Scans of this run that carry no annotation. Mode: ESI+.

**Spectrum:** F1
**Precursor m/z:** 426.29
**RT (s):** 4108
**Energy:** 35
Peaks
345.328 <100>
408.161 <90>
380.183 <56>
336.332 <56>
400.401 <41>
195.023 <29>
409.480 <27>
355.395 <24>
281.194 <19>
389.458 <18>
390.766 <17>
358.370 <17>
405.977 <16>
372.849 <15>

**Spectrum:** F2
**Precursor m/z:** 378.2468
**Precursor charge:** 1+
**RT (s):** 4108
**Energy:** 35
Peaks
360.132 <100>
288.836 <50>
126.963 <47>
360.962 <43>
167.029 <41>
144.859 <36>
320.088 <34>
156.915 <33>
216.197 <26>
237.156 <25>
336.998 <24>
153.055 <23>
195.110 <22>
295.368 <22>
199.201 <22>
293.233 <21>
130.992 <18>
307.188 <17>

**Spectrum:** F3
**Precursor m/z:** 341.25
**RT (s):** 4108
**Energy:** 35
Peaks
323.285 <100>
305.362 <8>
247.213 <7>
262.866 <3>
310.247 <3>
147.122 <3>
299.709 <3>
217.024 <2>
295.126 <2>
187.127 <2>
179.194 <2>
157.071 <2>
261.153 <2>
107.084 <2>
307.356 <2>
140.950 <1>
168.794 <1>
277.214 <1>

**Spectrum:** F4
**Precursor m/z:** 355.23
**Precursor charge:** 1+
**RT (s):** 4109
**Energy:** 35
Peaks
337.153 <100>
313.808 <27>
143.046 <6>
239.246 <5>
197.075 <4>
179.220 <4>
275.184 <4>
210.971 <4>
331.995 <3>
215.042 <3>
173.163 <3>
207.215 <3>
263.741 <3>
249.012 <3>
323.385 <2>
331.283 <1>
319.277 <1>
175.115 <1>

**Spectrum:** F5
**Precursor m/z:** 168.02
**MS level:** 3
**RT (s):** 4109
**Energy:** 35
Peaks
125.981 <100>
149.821 <71>
109.894 <50>
126.973 <20>
137.915 <19>
107.648 <12>

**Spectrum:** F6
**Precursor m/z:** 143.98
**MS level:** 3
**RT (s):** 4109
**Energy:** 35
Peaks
125.933 <100>
67.915 <3>

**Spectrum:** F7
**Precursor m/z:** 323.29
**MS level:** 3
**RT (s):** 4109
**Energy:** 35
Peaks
305.275 <100>
147.222 <26>
127.252 <21>
162.981 <20>
138.481 <17>
197.054 <16>
168.929 <12>
257.439 <10>
129.130 <7>
304.664 <7>
97.030 <7>
141.255 <6>
245.136 <6>
186.497 <5>
132.980 <3>

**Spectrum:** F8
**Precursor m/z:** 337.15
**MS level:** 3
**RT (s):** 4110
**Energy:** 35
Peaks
319.250 <100>
181.271 <37>
243.277 <34>
225.096 <27>
191.166 <26>
259.349 <23>
293.598 <14>
105.084 <13>
253.177 <12>
147.100 <12>
131.132 <12>
291.051 <11>
301.250 <7>
231.214 <7>

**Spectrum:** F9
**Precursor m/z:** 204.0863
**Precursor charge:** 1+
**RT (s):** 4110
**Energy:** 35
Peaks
167.920 <100>
143.953 <82>
185.964 <51>
137.937 <41>
113.934 <39>
126.016 <36>
156.016 <16>
95.867 <13>
144.885 <11>
96.947 <7>
161.998 <5>
126.998 <5>
162.918 <4>
150.093 <3>
160.120 <3>
176.134 <2>
109.860 <2>
187.006 <1>

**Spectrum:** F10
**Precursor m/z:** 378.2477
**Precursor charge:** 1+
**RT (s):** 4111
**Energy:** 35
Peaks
342.977 <100>
361.066 <81>
289.181 <51>
369.151 <42>
329.269 <41>
185.062 <35>
342.035 <34>
219.043 <33>
144.929 <24>
278.089 <21>
187.934 <20>
157.084 <19>
261.218 <19>
195.120 <18>
322.064 <17>
299.085 <16>
310.899 <15>
113.141 <14>

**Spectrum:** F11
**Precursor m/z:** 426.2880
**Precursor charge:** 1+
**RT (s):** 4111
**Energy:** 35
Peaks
373.259 <100>
355.432 <52>
408.383 <35>
249.310 <12>
351.698 <12>
409.457 <11>
295.680 <8>
311.246 <6>
395.187 <6>
354.171 <5>
391.027 <4>
281.170 <3>

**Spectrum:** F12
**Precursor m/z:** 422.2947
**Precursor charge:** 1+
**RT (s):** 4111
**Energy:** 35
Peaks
337.249 <100>
197.244 <36>
391.393 <32>
369.375 <25>
319.708 <23>
404.311 <23>
229.189 <21>
373.367 <19>
405.274 <18>
285.173 <18>
311.283 <17>
291.172 <17>
271.182 <16>
418.352 <14>
189.120 <12>
282.926 <11>
387.076 <11>
226.869 <10>

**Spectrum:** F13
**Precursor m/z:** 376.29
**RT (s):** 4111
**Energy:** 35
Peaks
261.071 <100>
245.110 <94>
335.232 <91>
359.283 <84>
207.059 <78>
237.255 <77>
345.185 <69>
341.336 <67>
251.131 <63>
247.004 <61>
294.862 <55>
167.093 <50>
287.206 <43>
173.184 <41>
238.901 <38>
347.760 <37>
302.928 <27>
263.004 <26>

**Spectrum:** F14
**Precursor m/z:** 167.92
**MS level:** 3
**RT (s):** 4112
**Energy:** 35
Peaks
109.952 <100>
126.015 <42>
149.942 <24>
126.984 <13>
122.097 <13>
139.914 <6>
138.111 <3>
124.446 <2>

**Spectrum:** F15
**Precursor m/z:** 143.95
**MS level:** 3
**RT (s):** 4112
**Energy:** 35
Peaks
126.018 <100>
66.903 <10>
73.831 <4>
118.370 <3>
50.553 <3>

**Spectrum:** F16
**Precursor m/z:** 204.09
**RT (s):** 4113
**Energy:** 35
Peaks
143.955 <100>
167.928 <91>
186.097 <62>
126.012 <47>
113.931 <45>
137.980 <29>
156.078 <22>
95.909 <15>
150.059 <15>
162.021 <9>
126.952 <9>
83.905 <7>
145.034 <7>
173.969 <3>
97.075 <2>
163.071 <2>
195.037 <2>
122.001 <1>

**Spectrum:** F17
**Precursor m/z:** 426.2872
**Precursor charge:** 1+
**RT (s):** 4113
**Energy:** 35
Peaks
373.202 <100>
355.203 <34>
408.100 <25>
409.231 <14>
389.445 <11>
261.308 <9>
398.082 <7>
308.272 <4>
295.298 <4>
279.309 <3>

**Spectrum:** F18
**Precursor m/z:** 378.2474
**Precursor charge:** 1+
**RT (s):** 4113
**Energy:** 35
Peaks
360.160 <100>
361.101 <97>
343.212 <86>
295.174 <24>
175.088 <23>
248.060 <21>
145.029 <20>
167.015 <19>
263.202 <18>
151.095 <16>
178.802 <16>
279.170 <15>
153.119 <14>
270.979 <13>
289.232 <13>
293.159 <13>
108.880 <13>
141.055 <13>

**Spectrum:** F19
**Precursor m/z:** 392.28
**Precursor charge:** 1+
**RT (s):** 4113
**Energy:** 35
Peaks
375.029 <100>
279.307 <65>
222.066 <62>
342.936 <60>
351.330 <49>
196.128 <45>
244.250 <42>
148.972 <36>
356.688 <32>
162.877 <23>
374.245 <20>
324.326 <15>
167.883 <14>

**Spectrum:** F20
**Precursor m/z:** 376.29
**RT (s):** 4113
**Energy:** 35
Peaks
313.146 <100>
340.757 <97>
345.308 <78>
326.728 <63>
195.003 <60>
298.968 <46>
273.160 <44>
347.205 <44>
359.197 <40>
285.016 <31>
358.262 <30>
267.079 <23>
261.193 <19>
309.123 <18>
344.023 <16>
255.096 <13>
327.384 <10>
137.117 <8>

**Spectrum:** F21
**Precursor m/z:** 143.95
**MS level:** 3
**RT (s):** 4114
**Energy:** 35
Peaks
125.948 <100>
97.679 <2>

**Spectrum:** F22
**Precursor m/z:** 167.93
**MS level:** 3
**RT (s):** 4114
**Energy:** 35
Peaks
125.950 <100>
109.985 <62>
149.982 <50>
137.776 <24>
127.000 <20>
122.154 <7>
120.961 <5>

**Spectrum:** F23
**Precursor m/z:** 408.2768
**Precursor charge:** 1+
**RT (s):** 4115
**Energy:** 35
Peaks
390.399 <100>
391.213 <78>
372.222 <36>
329.811 <33>
359.085 <32>
235.225 <29>
257.072 <28>
341.273 <27>
285.199 <27>
323.272 <27>
228.107 <26>
373.401 <23>
209.109 <16>
363.939 <15>
380.242 <12>
255.245 <12>
283.005 <10>
354.895 <8>

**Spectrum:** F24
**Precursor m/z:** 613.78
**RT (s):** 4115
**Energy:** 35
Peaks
588.203 <100>
492.956 <85>
360.919 <76>
387.364 <62>
348.209 <56>
590.469 <52>
571.198 <30>
401.341 <24>
595.236 <14>

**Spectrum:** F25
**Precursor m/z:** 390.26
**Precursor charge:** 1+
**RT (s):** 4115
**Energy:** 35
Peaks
341.190 <100>
355.169 <67>
373.262 <23>
359.136 <16>
380.814 <12>
266.985 <10>
337.382 <10>
326.830 <10>
313.289 <7>
333.063 <5>
169.169 <4>
247.114 <3>
240.086 <3>
158.893 <2>
294.933 <2>
324.218 <2>
154.807 <2>
291.055 <2>

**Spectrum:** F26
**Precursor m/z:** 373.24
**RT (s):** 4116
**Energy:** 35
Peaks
355.389 <100>
337.196 <17>
306.119 <4>
327.258 <3>
228.931 <3>
299.105 <2>
245.163 <2>
272.030 <2>
346.042 <2>
259.301 <2>
331.309 <2>
319.266 <1>
267.149 <1>
207.019 <1>

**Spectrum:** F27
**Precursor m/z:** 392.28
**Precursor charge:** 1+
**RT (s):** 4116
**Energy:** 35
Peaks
375.084 <100>
150.017 <79>
148.968 <58>
355.989 <45>
280.136 <25>
374.138 <19>
306.351 <19>
364.136 <17>
139.043 <17>
209.088 <14>
289.230 <13>
349.278 <12>
357.235 <12>
321.256 <12>
345.184 <11>
173.963 <10>
130.882 <10>
334.180 <10>

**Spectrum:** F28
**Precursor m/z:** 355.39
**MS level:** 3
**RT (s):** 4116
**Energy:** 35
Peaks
337.361 <100>
319.355 <59>
227.092 <28>
293.068 <20>
209.126 <18>
199.185 <14>
245.260 <12>
309.512 <12>
261.255 <10>
259.074 <9>
251.201 <8>
201.204 <8>
192.668 <8>
257.068 <8>
241.076 <7>
229.416 <6>
213.135 <6>
255.378 <6>

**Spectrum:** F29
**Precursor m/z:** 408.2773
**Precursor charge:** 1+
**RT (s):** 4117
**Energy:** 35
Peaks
390.392 <100>
391.449 <45>
171.168 <18>
337.299 <18>
355.676 <16>
351.348 <14>
372.920 <14>
351.998 <13>
327.177 <10>
123.118 <9>
169.053 <9>
359.122 <8>
362.022 <8>
254.786 <6>
251.258 <4>
343.332 <4>
270.793 <4>
195.125 <4>

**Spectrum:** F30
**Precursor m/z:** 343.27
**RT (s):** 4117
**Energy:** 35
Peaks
325.370 <100>
324.760 <12>
307.224 <6>
326.266 <3>
293.886 <2>
240.998 <2>
134.957 <1>
269.284 <1>
301.951 <1>

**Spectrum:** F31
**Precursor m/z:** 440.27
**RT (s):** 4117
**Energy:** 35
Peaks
421.988 <100>
390.972 <32>
373.168 <28>
389.222 <28>
242.953 <23>
140.835 <19>
229.059 <17>
279.205 <16>
130.939 <16>
423.221 <13>
317.338 <13>
207.030 <12>
405.280 <12>
404.033 <10>
421.013 <9>
346.154 <6>
148.936 <6>

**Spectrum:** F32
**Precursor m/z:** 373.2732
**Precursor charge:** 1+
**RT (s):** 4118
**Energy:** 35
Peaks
355.340 <100>
337.341 <14>
255.207 <2>
308.151 <2>
242.770 <1>
217.184 <1>
329.377 <1>
168.945 <1>
297.035 <1>
352.683 <1>

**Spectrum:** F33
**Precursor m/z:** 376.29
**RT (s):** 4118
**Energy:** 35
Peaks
341.072 <100>
358.247 <91>
359.073 <58>
327.264 <29>
299.086 <20>
225.015 <17>
285.965 <17>
316.128 <14>
206.986 <13>
153.027 <11>
291.154 <11>
209.011 <10>
271.190 <8>
212.236 <6>
284.984 <6>
338.230 <6>
308.868 <6>
323.324 <5>

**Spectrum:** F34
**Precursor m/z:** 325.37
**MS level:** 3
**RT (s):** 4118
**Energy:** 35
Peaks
307.316 <100>
195.092 <19>
151.342 <19>
143.043 <19>
225.140 <17>
183.014 <15>
129.135 <14>
175.023 <13>
95.017 <12>
201.266 <12>
229.214 <9>
249.070 <8>
198.902 <8>
189.036 <8>
190.115 <7>
84.747 <7>
116.799 <6>
297.225 <4>

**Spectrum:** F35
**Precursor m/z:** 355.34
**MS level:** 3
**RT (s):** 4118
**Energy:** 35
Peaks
319.432 <100>
337.380 <87>
313.161 <64>
295.297 <63>
241.369 <49>
263.529 <45>
273.385 <36>
175.360 <35>
222.972 <31>
159.328 <24>
184.805 <21>
258.842 <17>
144.921 <13>
311.001 <13>
131.044 <12>
293.414 <11>
219.149 <10>
235.444 <9>

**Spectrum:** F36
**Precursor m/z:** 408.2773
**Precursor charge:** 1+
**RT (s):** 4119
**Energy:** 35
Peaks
390.253 <100>
391.271 <71>
359.224 <38>
371.660 <30>
267.251 <25>
366.737 <22>
337.255 <20>
284.774 <20>
372.766 <20>
297.265 <18>
263.246 <18>
341.237 <12>
278.289 <12>
245.193 <9>
377.251 <8>
338.263 <7>
197.134 <7>
248.716 <6>

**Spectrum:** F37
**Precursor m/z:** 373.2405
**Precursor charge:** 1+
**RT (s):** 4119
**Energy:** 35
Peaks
355.389 <100>
337.419 <6>
281.122 <2>
245.164 <2>
327.260 <2>
265.124 <1>
253.135 <1>
257.143 <1>

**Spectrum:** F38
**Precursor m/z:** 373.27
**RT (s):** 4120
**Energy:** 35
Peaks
355.342 <100>
337.337 <7>
319.225 <6>
281.201 <4>
283.282 <3>
289.227 <2>
265.083 <2>
229.208 <1>
173.136 <1>

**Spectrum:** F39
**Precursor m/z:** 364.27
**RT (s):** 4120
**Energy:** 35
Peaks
346.149 <100>
346.980 <82>
305.345 <56>
304.200 <37>
203.063 <37>
266.985 <24>
211.122 <22>
341.307 <19>
277.133 <18>
163.189 <16>
329.274 <14>
315.215 <12>
224.026 <11>
247.209 <10>
121.080 <10>
255.296 <9>
151.086 <9>
136.842 <8>

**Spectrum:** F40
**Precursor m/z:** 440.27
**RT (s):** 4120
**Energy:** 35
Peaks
422.416 <100>
342.401 <40>
159.025 <34>
399.256 <22>
169.185 <21>
349.316 <20>
232.840 <17>
180.941 <13>
134.932 <13>
351.411 <13>
228.006 <12>
396.294 <12>
171.037 <11>
146.864 <10>
127.967 <9>
423.377 <9>
377.414 <8>
387.083 <8>

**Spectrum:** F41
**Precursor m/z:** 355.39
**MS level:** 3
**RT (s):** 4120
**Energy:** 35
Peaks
337.346 <100>
319.340 <48>
213.232 <27>
241.205 <23>
245.094 <20>
227.222 <19>
259.231 <13>
199.080 <11>
209.175 <10>
295.293 <10>
309.228 <8>
145.017 <8>
327.391 <6>
261.457 <6>
255.283 <5>
273.282 <5>
185.065 <4>
223.190 <4>

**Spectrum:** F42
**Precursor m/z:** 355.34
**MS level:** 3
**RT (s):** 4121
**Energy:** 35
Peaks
337.308 <100>
319.158 <42>
295.383 <19>
227.203 <19>
261.313 <16>
241.367 <15>
254.981 <14>
244.999 <14>
257.158 <13>
211.064 <11>
208.160 <11>
135.059 <10>
158.869 <10>
141.211 <9>
309.189 <8>
281.472 <7>
209.116 <6>
160.896 <6>

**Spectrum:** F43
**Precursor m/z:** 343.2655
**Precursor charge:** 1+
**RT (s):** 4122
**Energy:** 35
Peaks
325.251 <100>
307.253 <5>
269.072 <3>
300.858 <2>
283.282 <1>
172.876 <1>
111.043 <1>
255.077 <1>
200.206 <1>
314.233 <1>
316.138 <1>
218.960 <1>
240.187 <1>

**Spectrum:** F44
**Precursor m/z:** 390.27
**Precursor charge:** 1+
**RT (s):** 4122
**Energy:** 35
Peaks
341.289 <100>
355.064 <52>
359.099 <22>
372.313 <18>
373.184 <14>
313.195 <6>
327.296 <6>
348.896 <4>
163.944 <4>
381.289 <3>
181.011 <3>
175.216 <3>
325.301 <3>
336.298 <3>
176.932 <2>
322.652 <2>
235.209 <2>
339.253 <2>

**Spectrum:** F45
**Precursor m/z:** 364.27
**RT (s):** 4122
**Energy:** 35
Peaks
346.169 <100>
347.200 <67>
328.858 <61>
315.283 <54>
277.131 <51>
297.321 <33>
165.200 <33>
333.250 <28>
203.087 <27>
287.118 <27>
234.086 <20>
311.149 <16>
145.025 <16>
211.067 <15>
275.210 <14>
108.899 <13>
361.266 <12>
348.242 <11>

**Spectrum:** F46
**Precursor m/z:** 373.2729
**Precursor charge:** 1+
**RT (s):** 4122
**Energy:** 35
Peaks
355.245 <100>
337.272 <15>
319.154 <7>
175.077 <3>
287.199 <3>
283.078 <2>
194.880 <2>
284.961 <2>
122.894 <1>
224.767 <1>
327.118 <1>

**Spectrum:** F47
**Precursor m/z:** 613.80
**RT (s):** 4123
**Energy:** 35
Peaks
595.470 <100>
328.126 <73>
584.168 <45>
596.457 <40>
465.708 <37>
364.221 <37>
540.675 <35>
493.109 <30>
351.296 <29>
577.992 <27>
433.400 <22>
439.275 <22>
523.400 <21>
411.285 <20>
506.315 <19>
569.494 <18>
429.352 <17>
449.341 <16>

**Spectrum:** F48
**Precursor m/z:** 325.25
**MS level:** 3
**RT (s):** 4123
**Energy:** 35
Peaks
307.310 <100>
247.192 <32>
151.011 <13>
181.124 <11>
225.063 <9>
197.213 <8>
211.184 <8>
279.150 <8>
143.243 <5>
213.162 <5>
122.971 <5>
297.226 <4>
207.037 <4>
227.352 <4>
173.100 <4>
171.192 <4>
95.056 <4>
229.092 <4>

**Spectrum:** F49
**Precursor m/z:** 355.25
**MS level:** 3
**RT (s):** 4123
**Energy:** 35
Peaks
337.345 <100>
319.352 <46>
227.046 <18>
241.092 <14>
257.219 <7>
237.244 <6>
158.751 <5>
187.243 <5>
291.558 <5>
191.239 <4>
299.316 <4>
320.227 <4>
208.950 <4>
245.345 <4>
249.407 <4>
215.459 <4>
106.936 <4>
173.201 <3>

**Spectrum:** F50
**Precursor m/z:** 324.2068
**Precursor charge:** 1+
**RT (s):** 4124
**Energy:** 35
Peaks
268.215 <100>
211.988 <3>
308.310 <1>

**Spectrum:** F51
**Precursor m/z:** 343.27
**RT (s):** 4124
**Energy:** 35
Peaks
325.265 <100>
307.288 <5>
299.244 <3>
308.067 <2>
327.908 <2>
158.900 <2>
301.246 <1>

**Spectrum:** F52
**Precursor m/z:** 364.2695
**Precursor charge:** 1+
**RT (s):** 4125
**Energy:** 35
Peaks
346.259 <100>
305.165 <61>
329.046 <41>
277.155 <35>
347.087 <32>
320.217 <29>
184.983 <29>
201.036 <24>
355.384 <21>
274.213 <19>
335.239 <19>
199.085 <18>
315.346 <16>
211.269 <15>
295.132 <15>
342.672 <13>
332.697 <13>
314.745 <13>

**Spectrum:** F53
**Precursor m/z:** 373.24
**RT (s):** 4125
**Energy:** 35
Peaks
355.337 <100>
337.272 <9>
327.208 <2>
319.373 <2>
356.251 <2>
296.146 <1>
324.196 <1>

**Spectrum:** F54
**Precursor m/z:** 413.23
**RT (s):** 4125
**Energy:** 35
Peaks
395.323 <100>
297.144 <29>
341.101 <27>
353.122 <26>
257.243 <22>
283.240 <19>
281.906 <15>
372.125 <11>
339.346 <10>
291.339 <10>
240.111 <9>
342.718 <9>
215.271 <8>
267.867 <7>
311.263 <7>
222.815 <6>
139.043 <5>
241.241 <5>

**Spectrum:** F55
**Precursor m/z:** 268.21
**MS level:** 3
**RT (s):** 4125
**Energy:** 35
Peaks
212.080 <100>
252.121 <5>

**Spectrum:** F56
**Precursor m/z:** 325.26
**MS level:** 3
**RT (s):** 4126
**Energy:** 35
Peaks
307.354 <100>
213.147 <35>
283.252 <22>
184.972 <21>
247.203 <19>
211.326 <19>
95.126 <16>
297.181 <14>
181.060 <14>
223.309 <12>
109.041 <12>
197.264 <11>
159.247 <11>
163.219 <10>
170.760 <9>
279.009 <8>
231.097 <8>
203.354 <8>

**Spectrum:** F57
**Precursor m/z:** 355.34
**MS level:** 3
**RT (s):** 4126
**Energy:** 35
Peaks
337.285 <100>
241.285 <37>
209.205 <28>
319.411 <25>
213.192 <25>
199.216 <23>
245.040 <21>
309.296 <19>
293.272 <16>
295.465 <15>
183.370 <12>
227.246 <12>
261.460 <10>
255.348 <9>
313.358 <8>
191.251 <8>
273.332 <7>
271.138 <7>

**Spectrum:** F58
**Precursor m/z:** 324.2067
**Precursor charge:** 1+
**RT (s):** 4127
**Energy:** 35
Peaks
268.221 <100>
306.341 <1>
212.091 <1>

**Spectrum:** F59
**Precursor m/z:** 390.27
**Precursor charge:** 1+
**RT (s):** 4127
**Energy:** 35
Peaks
341.335 <100>
355.221 <43>
359.021 <16>
373.294 <16>
372.427 <13>
296.341 <5>
253.981 <4>
311.060 <4>
344.097 <3>
299.116 <3>
198.971 <3>
188.929 <3>
180.999 <2>
201.096 <2>
361.875 <2>
183.033 <2>
249.171 <2>
229.220 <2>

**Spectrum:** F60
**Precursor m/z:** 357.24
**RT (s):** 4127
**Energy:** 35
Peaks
339.336 <100>
321.337 <10>
187.111 <6>
263.201 <5>
340.278 <5>
303.697 <4>
233.104 <2>
172.835 <2>
241.142 <2>

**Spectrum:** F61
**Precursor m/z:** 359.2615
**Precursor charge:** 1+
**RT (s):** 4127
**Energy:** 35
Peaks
341.197 <100>
323.275 <15>
250.941 <13>
328.186 <6>
207.065 <6>
221.116 <5>
340.003 <4>
294.154 <4>
341.874 <4>
327.155 <3>
314.336 <3>
271.104 <3>
133.038 <2>
289.203 <2>
281.335 <2>
162.156 <2>
201.090 <2>
313.172 <2>

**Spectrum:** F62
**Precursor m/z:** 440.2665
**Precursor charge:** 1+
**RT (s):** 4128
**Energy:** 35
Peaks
421.808 <100>
173.136 <53>
387.180 <49>
354.252 <47>
365.133 <46>
422.439 <40>
227.260 <29>
404.957 <24>
424.356 <23>
169.155 <16>
199.191 <15>
333.198 <14>
397.339 <14>
353.264 <13>
340.064 <12>
382.068 <11>
379.202 <11>
310.241 <10>

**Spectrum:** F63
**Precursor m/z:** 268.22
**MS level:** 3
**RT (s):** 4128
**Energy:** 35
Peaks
212.075 <100>
252.211 <7>
120.887 <1>

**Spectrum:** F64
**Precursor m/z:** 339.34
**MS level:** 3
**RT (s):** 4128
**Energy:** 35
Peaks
321.576 <100>
320.943 <56>
146.986 <52>
243.269 <41>
245.379 <31>
211.161 <27>
303.374 <27>
293.196 <25>
163.190 <16>
130.946 <15>
121.053 <14>
227.168 <12>
158.916 <12>
282.952 <12>
230.797 <12>
228.908 <10>
113.090 <9>
209.118 <9>

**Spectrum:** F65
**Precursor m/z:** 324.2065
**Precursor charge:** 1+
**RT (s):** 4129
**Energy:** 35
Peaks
268.137 <100>
212.075 <5>
306.121 <2>

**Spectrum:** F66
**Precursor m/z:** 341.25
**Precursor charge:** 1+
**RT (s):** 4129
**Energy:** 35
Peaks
323.357 <100>
247.219 <8>
300.941 <3>
287.233 <2>
283.152 <2>
300.029 <2>
277.290 <2>
295.261 <2>
168.798 <2>
271.216 <2>
121.126 <1>
159.140 <1>
233.005 <1>
210.940 <1>
179.105 <1>
263.256 <1>

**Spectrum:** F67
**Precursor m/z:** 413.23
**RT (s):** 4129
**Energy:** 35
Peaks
395.253 <100>
376.946 <25>
385.412 <25>
325.211 <24>
221.128 <24>
313.045 <24>
282.100 <23>
265.260 <21>
311.116 <17>
369.131 <16>
198.833 <15>
207.019 <12>
372.068 <11>
353.220 <10>
351.314 <10>
283.114 <9>
270.955 <8>
239.143 <8>

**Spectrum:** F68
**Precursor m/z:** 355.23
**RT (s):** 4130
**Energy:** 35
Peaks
337.274 <100>
313.838 <16>
290.215 <5>
225.133 <5>
213.193 <5>
295.343 <5>
227.113 <4>
133.082 <3>
261.305 <3>
338.214 <2>
253.217 <2>
223.262 <2>
215.109 <2>
157.135 <2>
185.136 <2>
255.225 <2>
273.064 <2>
131.004 <2>

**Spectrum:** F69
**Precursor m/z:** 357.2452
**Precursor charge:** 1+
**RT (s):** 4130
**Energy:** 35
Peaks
341.263 <100>
251.300 <14>
323.280 <11>
342.038 <7>
313.175 <5>
247.271 <5>
231.256 <3>
218.036 <3>
130.881 <3>
121.063 <3>
309.981 <3>
241.197 <3>
145.063 <3>
328.068 <2>
270.245 <2>
350.262 <2>
112.948 <2>
314.887 <2>

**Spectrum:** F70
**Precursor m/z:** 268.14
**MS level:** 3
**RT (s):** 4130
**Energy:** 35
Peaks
212.050 <100>
252.341 <6>
225.289 <1>

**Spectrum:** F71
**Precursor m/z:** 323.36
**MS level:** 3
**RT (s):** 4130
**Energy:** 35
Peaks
305.374 <100>
183.009 <56>
245.182 <41>
247.307 <41>
169.093 <40>
277.183 <33>
159.172 <31>
255.251 <29>
174.778 <28>
217.411 <27>
279.364 <27>
130.986 <24>
261.207 <23>
162.996 <20>
197.220 <18>
148.943 <18>
147.176 <17>
171.197 <16>

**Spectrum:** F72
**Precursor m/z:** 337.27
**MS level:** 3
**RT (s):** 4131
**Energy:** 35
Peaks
319.271 <100>
309.294 <23>
104.936 <13>
243.718 <10>
301.192 <8>
183.063 <7>
176.987 <7>
293.257 <7>
120.983 <6>
211.253 <6>
261.463 <6>
259.058 <5>
209.253 <5>
258.074 <5>
265.245 <5>
146.136 <4>
201.446 <4>
247.102 <4>

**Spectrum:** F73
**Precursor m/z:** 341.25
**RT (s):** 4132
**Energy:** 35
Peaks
323.287 <100>
231.254 <7>
187.206 <6>
299.974 <4>
283.103 <3>
269.139 <3>
267.184 <2>
294.988 <2>
199.187 <2>
149.047 <2>
257.248 <2>
235.024 <2>
204.968 <2>
192.970 <2>
135.010 <1>
237.144 <1>
177.167 <1>
108.906 <1>

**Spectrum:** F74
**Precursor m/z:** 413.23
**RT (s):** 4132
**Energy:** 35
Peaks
395.300 <100>
325.230 <34>
255.213 <25>
226.112 <21>
207.158 <19>
271.276 <16>
327.171 <12>
215.135 <11>
319.230 <11>
262.300 <8>
394.699 <7>
297.800 <7>
338.829 <7>
240.220 <7>
396.370 <6>
291.084 <5>
239.165 <5>
264.944 <4>

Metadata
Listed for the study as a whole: food metagenome, blank sample
Mass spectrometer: LTQ-FT (Thermo Fisher Scientific)
This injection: food: Lactic acid bacteria beverages; organism: food metagenome
Data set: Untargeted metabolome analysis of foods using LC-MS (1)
